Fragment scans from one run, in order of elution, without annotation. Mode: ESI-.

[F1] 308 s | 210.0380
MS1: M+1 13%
strong (>30%): 128.0341

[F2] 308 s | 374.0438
strong (>30%): 128.0341
medium (5-30%): 210.0367

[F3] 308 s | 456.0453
strong (>30%): 128.0341 210.0388
medium (5-30%): 232.0210

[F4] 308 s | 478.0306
strong (>30%): 128.0325 210.0367 232.0167
medium (5-30%): 150.0173 314.0217

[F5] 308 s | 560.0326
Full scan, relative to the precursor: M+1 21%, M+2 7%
strong (>30%): 210.0367 232.0189 314.0217
medium (5-30%): 128.0373 396.0276

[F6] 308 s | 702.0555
strong (>30%): 210.0367 292.0404 314.0217 374.0439 396.0248 478.0273
medium (5-30%): 128.0341 141.0178 232.0189 305.0186 456.0376 560.0292

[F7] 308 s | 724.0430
strong (>30%): 314.0242 396.0248 478.0273
medium (5-30%): 210.0388 232.0210 292.0428 374.0439 560.0258

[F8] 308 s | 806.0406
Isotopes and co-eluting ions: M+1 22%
strong (>30%): 314.0217 396.0248 478.0242 560.0325
medium (5-30%): 232.0167 642.0299
weak (<5%): 561.0239

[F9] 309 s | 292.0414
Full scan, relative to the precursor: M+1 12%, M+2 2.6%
strong (>30%): 128.0357

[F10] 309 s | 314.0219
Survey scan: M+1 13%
strong (>30%): 128.0341 150.0156

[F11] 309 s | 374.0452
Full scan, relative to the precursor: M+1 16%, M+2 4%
strong (>30%): 128.0341
medium (5-30%): 210.0367

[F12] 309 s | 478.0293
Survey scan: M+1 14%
strong (>30%): 232.0167
medium (5-30%): 150.0156 314.0217

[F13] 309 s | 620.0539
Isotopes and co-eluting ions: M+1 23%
strong (>30%): 210.0388 314.0217
medium (5-30%): 128.0373 232.0189 292.0404 374.0412 396.0248
weak (<5%): 141.0161

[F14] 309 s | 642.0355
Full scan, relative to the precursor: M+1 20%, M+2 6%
strong (>30%): 314.0192 396.0248
medium (5-30%): 210.0388 232.0189 292.0380 478.0303

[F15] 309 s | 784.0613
strong (>30%): 210.0367 314.0217 374.0412 396.0248 456.0435 478.0273 560.0258
medium (5-30%): 292.0404 305.0162 387.0250 538.0466 642.0263
weak (<5%): 232.0189 561.0405

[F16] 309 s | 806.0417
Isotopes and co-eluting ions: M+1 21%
strong (>30%): 314.0242 396.0192 478.0242 560.0292
medium (5-30%): 374.0331 456.0466 642.0263
weak (<5%): 232.0167 479.0293

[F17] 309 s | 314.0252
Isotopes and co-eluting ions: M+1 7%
strong (>30%): 150.0189
medium (5-30%): 232.0251

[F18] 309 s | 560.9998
strong (>30%): 232.0208 233.0236 314.0240 314.9833 315.0233
medium (5-30%): 150.0172 232.9828 396.0189 396.9898 397.0262

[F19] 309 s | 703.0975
strong (>30%): 210.0366 211.0438 293.0448 314.0215 315.0257 374.0463 375.0416 396.0189 397.0150 478.0238 479.0290
medium (5-30%): 128.0356 141.0193 211.0029 223.0304 232.0187 233.0215 292.0498 293.0039 305.0282 314.9908 456.0492 457.0460 478.9920 561.0334
weak (<5%): 129.0360 306.0229 388.0260 398.0263 480.0351 560.0320

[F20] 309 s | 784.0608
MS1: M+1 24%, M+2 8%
strong (>30%): 314.0215 396.0245 478.0269 560.0320
medium (5-30%): 210.0366 292.0426 305.0209 374.0436 456.0462 538.0494 642.0330
weak (<5%): 232.0166 387.0274 479.0351 561.0367

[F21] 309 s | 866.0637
strong (>30%): 478.0208 560.0254 642.0294
medium (5-30%): 210.0345 292.0426 314.0215 374.0409 396.0217 456.0462 538.0397 724.0352

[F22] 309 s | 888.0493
strong (>30%): 478.0238 560.0287 642.0294
medium (5-30%): 314.0190 396.0245 479.0228 724.0428
weak (<5%): 374.0463 643.0267 806.0142 806.0500

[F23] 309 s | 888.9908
strong (>30%): 396.0245 478.0269 479.0320 560.0254 561.0267 642.0365 643.0338 725.0489
medium (5-30%): 314.0190 315.0233 396.9814 397.0234 476.5227 478.9982 562.0323 644.0461 724.0277 807.0198

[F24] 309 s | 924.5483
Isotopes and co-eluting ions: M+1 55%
strong (>30%): 141.0177 305.0184 387.0192 396.0189 469.0374 478.0177 478.0392 479.0351 560.0387 561.0001 561.0234 642.0436 643.0018 643.0267 724.0277 725.0489 806.0381
medium (5-30%): 210.0325 223.0178 223.0304 232.0187 314.0140 315.0357 397.0122 397.0318 469.0100 551.0074 551.0272 562.0356 633.0320 715.0345 724.9997 726.0178 806.0181 888.0411 888.0662

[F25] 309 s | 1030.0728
strong (>30%): 469.0283 633.0320 642.0330 724.0277 806.0381
medium (5-30%): 305.0184 387.0247 478.0238 551.0305 560.0287 702.0411 715.0270 797.0356 807.0278 888.0494 970.0336

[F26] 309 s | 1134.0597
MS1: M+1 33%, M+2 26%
strong (>30%): 642.0330 724.0352 806.0421 888.0369 970.0380
medium (5-30%): 469.0161 478.0300 560.0320 633.0320 807.0357 1052.0380
weak (<5%): 551.0239 889.0338

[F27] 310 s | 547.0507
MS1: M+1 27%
strong (>30%): 128.0356 323.0216
medium (5-30%): 232.0187 232.0316 301.0388 314.0389 383.0571 405.0316
weak (<5%): 114.0553 115.0600 219.0071 300.9924 314.0190 384.0037 487.0118

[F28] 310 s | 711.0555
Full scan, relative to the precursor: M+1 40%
strong (>30%): 323.0241 383.0323 405.0259 487.0149 569.0328
medium (5-30%): 141.0260 219.0050 232.0187 300.9900 301.0095 314.0190 396.0133 406.0191 464.9927 465.0382 478.0208 487.9890 488.0232 546.9842 547.0236 547.0565 569.9985 570.0153 570.0422 651.0150

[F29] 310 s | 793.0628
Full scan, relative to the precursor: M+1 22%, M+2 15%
strong (>30%): 323.0191 405.0231 487.0242 569.0261 651.0186 651.0508
medium (5-30%): 141.0127 210.0366 224.0093 224.0262 305.0135 314.0339 383.0158 383.0378 387.0053 387.0330 388.0316 396.0217 456.0462 464.9897 465.0170 465.0382 469.0252 478.0208 488.0046 488.0263 547.0138 547.0368 551.0272 560.0187 569.9851 570.0120 629.0469 633.0143 650.9755 652.0336

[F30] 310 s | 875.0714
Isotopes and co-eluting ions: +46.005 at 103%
strong (>30%): 569.0328 651.0329 733.0200
medium (5-30%): 141.0193 210.0386 223.0094 223.0220 305.0061 305.0233 306.0328 374.0355 383.0351 387.0274 389.0286 396.0273 405.0259 464.9836 465.0109 466.0144 469.0283 470.0178 478.0300 478.0484 487.0211 547.0138 547.0433 551.0107 551.0305 568.9993 629.0328 629.0540 633.0391 712.0431 734.0475 806.0341 815.0350

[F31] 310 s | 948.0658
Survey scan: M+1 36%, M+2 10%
strong (>30%): 560.0287 642.0258 724.0352
medium (5-30%): 396.0189 456.0432 478.0300 538.0397 620.0469 643.0374 725.0489 806.0341 888.0369

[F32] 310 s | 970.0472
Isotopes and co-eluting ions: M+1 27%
strong (>30%): 560.0354 642.0294 724.0314 806.0381
medium (5-30%): 314.0215 396.0189 478.0300 643.0267 888.0369
weak (<5%): 456.0612

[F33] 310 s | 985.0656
strong (>30%): 656.9908 738.9896 821.0029
medium (5-30%): 410.9776 492.9899 560.0354 574.9878 642.0258 724.0352 903.0104

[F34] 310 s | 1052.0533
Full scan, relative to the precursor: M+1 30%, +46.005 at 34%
strong (>30%): 560.0287 642.0294 724.0352 806.0341 888.0369
medium (5-30%): 478.0300 725.0262 970.0336
weak (<5%): 738.9896 739.0201

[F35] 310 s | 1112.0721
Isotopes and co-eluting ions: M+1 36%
strong (>30%): 724.0428 806.0302 888.0369 970.0468
medium (5-30%): 560.0354 642.0330 889.0380 1052.0334

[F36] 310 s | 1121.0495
strong (>30%): 387.0274 642.0294 724.0390 806.0181 806.0541 888.0369 888.0746 897.0287 970.0424 979.0303 1052.0425 1061.0309
medium (5-30%): 141.0227 223.0241 305.0233 374.0327 374.0572 469.0252 470.0239 478.0300 551.0338 560.0320 632.9896 633.0356 634.0153 641.9974 715.0195 715.0458 716.0532 733.0466 784.0457 792.9866 807.0278 815.0430 970.0161 970.0687

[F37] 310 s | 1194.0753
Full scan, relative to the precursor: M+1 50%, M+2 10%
strong (>30%): 806.0302 970.0380 1134.0498
medium (5-30%): 642.0401 724.0428 888.0494 971.0448 1052.0516
weak (<5%): 889.0463 1135.0532

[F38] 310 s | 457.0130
strong (>30%): 128.0372 129.0393 210.0448 211.0418
medium (5-30%): 211.0112 232.0252 233.0237
weak (<5%): 141.0211

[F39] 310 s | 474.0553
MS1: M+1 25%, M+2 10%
strong (>30%): 146.0442 228.0443
medium (5-30%): 128.0372 129.0393 210.0387 211.0439

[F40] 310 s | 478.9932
strong (>30%): 146.0493 228.0549 232.0252 233.0173
medium (5-30%): 116.0373 141.0077 150.0155 151.0223 200.9489 210.0367 211.0357 232.9808 234.0200 250.0324 314.0166 314.0589 314.9585 314.9835 315.0134

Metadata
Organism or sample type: Homo sapiens
Mass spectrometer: ABI Sciex 6600 TripleTOF
Strain: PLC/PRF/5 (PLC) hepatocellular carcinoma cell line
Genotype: circLARP2 knockout
Material: Cultured cells
Sample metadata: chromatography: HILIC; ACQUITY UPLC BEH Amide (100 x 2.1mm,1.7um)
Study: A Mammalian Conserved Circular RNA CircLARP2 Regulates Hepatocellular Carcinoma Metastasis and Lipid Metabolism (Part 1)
